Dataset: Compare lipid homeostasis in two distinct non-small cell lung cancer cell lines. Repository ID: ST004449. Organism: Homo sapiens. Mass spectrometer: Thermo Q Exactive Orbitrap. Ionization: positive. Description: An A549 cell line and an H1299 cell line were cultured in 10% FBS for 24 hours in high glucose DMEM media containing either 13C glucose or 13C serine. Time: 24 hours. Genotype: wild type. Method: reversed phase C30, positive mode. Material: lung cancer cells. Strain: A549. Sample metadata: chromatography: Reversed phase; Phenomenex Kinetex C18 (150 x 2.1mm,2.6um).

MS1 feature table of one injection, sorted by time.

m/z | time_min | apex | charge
740.520 | 16.95 | 3.2e5 | -
371.204 | 16.97 | 2.2e5 | -
797.579 | 16.98 | 7.4e5 | 1
714.687 | 16.98 | 3.4e5 | -
690.542 | 16.99 | 3.6e5 | 1
882.600 | 16.99 | 2.9e5 | -
641.591 | 16.99 | 2.4e5 | -
1371.245 | 16.99 | 1.9e5 | -
794.569 | 17.01 | 9.7e5 | 1
965.913 | 17.01 | 1.9e5 | -
767.533 | 17.02 | 1.1e6 | 1
1044.926 | 17.02 | 6.5e5 | 1
709.614 | 17.02 | 4.0e5 | -
387.345 | 17.02 | 2.5e5 | -
728.573 | 17.04 | 4.2e5 | -
711.639 | 17.04 | 2.9e5 | 1
696.496 | 17.05 | 6.2e5 | 1
769.597 | 17.05 | 5.1e5 | -
766.586 | 17.05 | 4.5e5 | -
729.577 | 17.05 | 4.4e5 | -
744.586 | 17.05 | 3.6e5 | -
767.591 | 17.07 | 5.8e5 | -
371.054 | 17.07 | 5.6e5 | -
768.591 | 17.07 | 5.3e5 | -
449.294 | 17.07 | 4.5e5 | -
764.581 | 17.07 | 3.9e5 | -
771.604 | 17.07 | 3.7e5 | -
769.541 | 17.07 | 3.4e5 | -
691.573 | 17.07 | 3.3e5 | -
259.154 | 17.07 | 3.2e5 | -
860.687 | 17.07 | 2.3e5 | -
755.592 | 17.07 | 2.2e5 | -
979.900 | 17.08 | 3.7e5 | -
725.732 | 17.08 | 3.1e5 | -
630.543 | 17.08 | 1.9e5 | -
669.334 | 17.09 | 3.5e5 | 3
715.690 | 17.09 | 2.2e5 | -
708.512 | 17.11 | 1.1e6 | 1
742.578 | 17.11 | 5.3e5 | -
752.520 | 17.11 | 3.9e5 | -
